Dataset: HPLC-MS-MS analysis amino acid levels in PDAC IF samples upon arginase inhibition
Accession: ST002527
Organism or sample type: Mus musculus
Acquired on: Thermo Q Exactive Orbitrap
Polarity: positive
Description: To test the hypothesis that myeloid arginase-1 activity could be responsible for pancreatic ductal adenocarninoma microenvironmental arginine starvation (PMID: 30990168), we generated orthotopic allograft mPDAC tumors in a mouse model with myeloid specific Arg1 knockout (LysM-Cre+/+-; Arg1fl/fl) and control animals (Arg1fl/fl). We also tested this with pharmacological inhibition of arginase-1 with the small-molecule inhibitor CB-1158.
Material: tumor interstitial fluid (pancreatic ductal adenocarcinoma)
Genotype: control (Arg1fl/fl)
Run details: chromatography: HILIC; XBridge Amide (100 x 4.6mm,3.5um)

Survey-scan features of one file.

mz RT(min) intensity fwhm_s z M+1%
187.0093 9.69 3.5e5 15 - -
146.0125 9.69 3.1e5 21 - -
229.0251 9.69 2.7e5 24 - -
187.0828 9.69 2.5e5 34 - -
78.0314 9.69 2.2e5 41 - -
426.9123 9.69 1.6e5 35 - -
351.0359 9.69 1.5e5 19 - -
433.0428 9.69 1.5e5 34 - -
146.0264 9.69 1.2e5 11 - -
255.9861 9.71 3.2e5 34 - -
162.0499 9.71 3.2e5 44 - -
351.0295 9.71 2.2e5 17 - -
108.2496 9.71 1.6e5 41 - -
202.0062 9.71 1.4e5 32 - -
187.0248 9.73 4.3e5 11 - -
269.0481 9.73 3.0e5 7 - -
164.0292 9.73 2.0e5 52 - -
121.9740 9.73 1.3e5 7 - -
271.0647 9.73 1.1e5 11 - -
410.9384 9.76 6.8e5 47 - -
246.9506 9.76 6.0e5 54 - -
65.0129 9.76 3.1e5 48 - -
410.9558 9.76 2.8e5 22 - -
206.0395 9.76 2.3e5 41 - -
132.0031 9.76 2.0e5 40 - -
147.0157 9.76 1.9e5 38 - -
185.8100 9.76 1.6e5 34 - -
214.0059 9.76 9.2e4 14 - -
89.9681 9.76 8.5e4 27 - -
326.9565 9.78 8.3e5 50 - -
492.9414 9.78 6.3e5 44 - -
381.0114 9.78 5.6e5 31 - -
67.2484 9.78 4.6e5 38 - -
463.0142 9.78 3.9e5 41 - -
344.9094 9.78 2.5e5 57 - -
87.7489 9.78 2.1e5 41 - -
436.0114 9.78 1.9e5 34 - -
380.0272 9.78 1.4e5 44 - -
86.0599 9.78 1.0e5 8 - -
76.4790 9.78 7.5e4 15 - -
187.0171 9.81 1.9e5 23 - -
337.9888 9.81 1.6e5 41 - -
268.9786 9.83 7.4e5 42 - -
490.9621 9.83 4.7e5 47 - -
269.0217 9.83 3.9e5 44 - -
176.0657 9.83 3.1e5 51 - -
202.9791 9.83 2.9e5 13 - -
123.0027 9.83 1.8e5 31 - -
269.0552 9.83 1.7e5 18 - -
309.9371 9.83 1.2e5 18 - -
162.9507 9.85 5.9e5 60 - -
306.9534 9.85 4.6e5 50 - -
432.9639 9.85 1.7e5 14 - -
406.9672 9.85 9.3e4 14 - -
186.9650 9.88 3.1e5 37 - -
75.0569 9.88 1.3e5 8 - -
174.0139 9.88 9.0e4 7 - -
77.0912 9.88 7.0e4 18 - -
408.9592 9.90 7.5e5 50 - -
224.9509 9.90 3.8e5 50 - -
160.0342 9.90 2.6e5 50 - -
268.9464 9.90 2.5e5 33 - -
188.1909 9.90 1.9e5 10 - -
271.0625 9.90 1.8e5 11 - -
269.1495 9.90 1.8e5 8 - -
492.9591 9.90 1.6e5 51 - -
105.4948 9.90 1.5e5 32 - -
178.9249 9.90 9.8e4 50 - -
104.9805 9.92 3.4e5 13 - -
146.0133 9.92 2.9e5 31 - -
105.0046 9.92 2.9e5 20 - -
485.9855 9.92 2.3e5 41 - -
105.0007 9.92 2.2e5 24 - -
105.0457 9.92 2.1e5 57 - -
457.9684 9.92 1.7e5 45 - -
472.9963 9.92 1.6e5 53 - -
269.0301 9.92 1.4e5 7 - -
183.0827 9.92 1.1e5 30 - -
104.9795 9.95 3.3e5 35 - -
268.9701 9.95 3.0e5 40 - -
216.0218 9.95 2.4e5 44 - -
104.9634 9.95 1.7e5 24 - -
64.0215 9.95 1.5e5 11 - -
186.9269 9.95 1.4e5 21 - -
178.9927 9.95 1.2e5 44 - -
64.0103 9.95 1.2e5 27 - -
200.9746 9.95 1.2e5 20 - -
268.8805 9.95 1.0e5 20 - -
162.0759 9.95 8.3e4 14 - -
83.0215 9.95 8.3e4 13 - -
138.0260 9.95 8.2e4 11 - -
96.0442 9.95 7.4e4 17 - -
187.1262 9.95 7.3e4 11 - -
187.0075 9.97 5.4e5 33 - -
146.0128 9.97 2.8e5 20 - -
105.0298 9.97 2.5e5 23 - -
203.2231 9.97 9.6e4 9 - -
185.8076 9.99 3.8e5 6 - -
188.1940 9.99 3.2e5 7 - -
266.9511 9.99 3.0e5 6 - -
105.4957 9.99 3.0e5 6 - -
104.4924 9.99 2.8e5 9 - -
105.0384 9.99 1.9e5 21 - -
294.9631 9.99 1.3e5 36 - -
243.9651 9.99 1.2e5 35 - -
105.0153 9.99 7.5e4 20 - -
469.9542 10.04 1.5e5 27 - -
269.1528 10.04 1.1e5 11 - -
350.9719 10.07 1.4e5 16 - -
112.0867 10.07 1.0e5 11 - -
426.9304 10.07 7.4e4 20 - -
64.0121 10.07 7.2e4 11 - -
344.9841 10.09 3.0e5 56 - -
121.9743 10.09 1.7e5 48 - -
168.0640 10.09 8.0e4 20 - -
453.9807 10.11 8.2e5 30 - -
267.9930 10.11 4.9e5 34 - -
434.9838 10.11 4.4e5 43 - -
350.9180 10.11 4.2e5 48 - -
328.9529 10.11 2.6e5 47 - -
280.0918 10.11 2.6e5 8 - -
187.0647 10.11 1.3e5 38 - -
156.0419 10.11 1.1e5 13 - -
244.0526 10.11 1.0e5 19 - -
245.9574 10.11 9.7e4 33 - -
64.9774 10.11 8.6e4 16 - -
202.0062 10.11 7.6e4 7 - -
122.9702 10.11 7.3e4 33 - -
329.9386 10.11 6.8e4 19 - -
349.9961 10.14 3.2e5 28 - -
144.9846 10.14 2.5e5 32 - -
187.0848 10.14 1.6e5 7 - -
229.1406 10.14 1.5e5 47 - -
372.9813 10.14 9.4e4 20 - -
238.9662 10.14 8.8e4 10 - -
104.9982 10.16 2.9e5 24 - -
75.0570 10.16 1.8e5 14 - -
97.0761 10.16 5.3e4 9 - -
426.9867 10.18 2.1e5 51 - -
455.9600 10.18 1.1e5 19 - -
165.9640 10.18 8.5e4 11 - -
183.9744 10.21 6.0e5 56 - -
82.9448 10.21 3.4e5 64 - -
187.0261 10.21 2.5e5 33 - -
105.0051 10.21 2.2e5 17 - -
146.0137 10.21 2.2e5 21 - -
390.9933 10.21 2.1e5 48 - -
146.0266 10.21 1.9e5 30 - -
387.9515 10.21 1.8e5 33 - -
104.9638 10.21 1.2e5 14 - -
419.3149 10.21 1.0e5 100 - -
412.9173 10.21 9.2e4 19 - -
497.9664 10.21 8.1e4 14 - -
347.9333 10.21 8.1e4 14 - -
376.9666 10.21 7.7e4 14 - -
256.9874 10.21 6.2e4 11 - -
493.9453 10.21 5.4e4 9 - -
305.9487 10.23 3.6e5 33 - -
186.9121 10.23 2.8e5 27 - -
124.9373 10.23 2.0e5 29 - -
310.9307 10.23 1.3e5 60 - -
228.9920 10.23 1.0e5 23 - -
406.9670 10.23 8.7e4 14 - -
469.3273 10.23 6.5e4 13 - -
298.1367 10.23 4.9e4 16 - -
204.9404 10.26 8.0e4 19 - -
270.9121 10.26 5.9e4 13 - -
104.9972 10.28 6.4e5 29 - -
120.9616 10.28 7.1e4 13 - -
433.0430 10.28 6.5e4 7 - -
268.9150 10.30 5.9e5 36 - -
227.9908 10.30 3.5e5 44 - -
294.9383 10.30 2.5e5 16 - -
105.0300 10.30 1.3e5 13 - -
202.9593 10.30 1.0e5 12 - -
458.9442 10.30 9.9e4 29 - -
313.9359 10.30 8.1e4 15 - -
149.9927 10.30 7.4e4 14 - -
411.9699 10.30 7.1e4 13 - -
138.1156 10.30 4.9e4 14 - -
376.9412 10.33 3.8e5 15 - -
286.9517 10.33 2.7e5 22 - -
332.9515 10.33 2.5e5 16 - -
414.9546 10.33 1.1e5 12 - -
494.9214 10.33 1.1e5 24 - -
309.9367 10.33 1.0e5 21 - -
244.9596 10.33 9.9e4 14 - -
436.9623 10.33 8.5e4 26 - -
345.9410 10.33 8.4e4 13 - -
255.0971 10.33 7.3e4 16 - -
366.9504 10.33 7.1e4 11 - -
213.1230 10.33 5.3e4 16 - -
276.9013 10.33 5.1e4 6 - -
474.0457 10.35 8.8e5 12 1 16
210.9562 10.35 5.8e5 19 - -
262.9067 10.35 3.7e5 57 - -
202.9433 10.35 2.5e5 27 - -
284.8885 10.35 2.3e5 22 - -
324.9072 10.35 2.2e5 19 - -
329.9669 10.35 2.2e5 22 - -
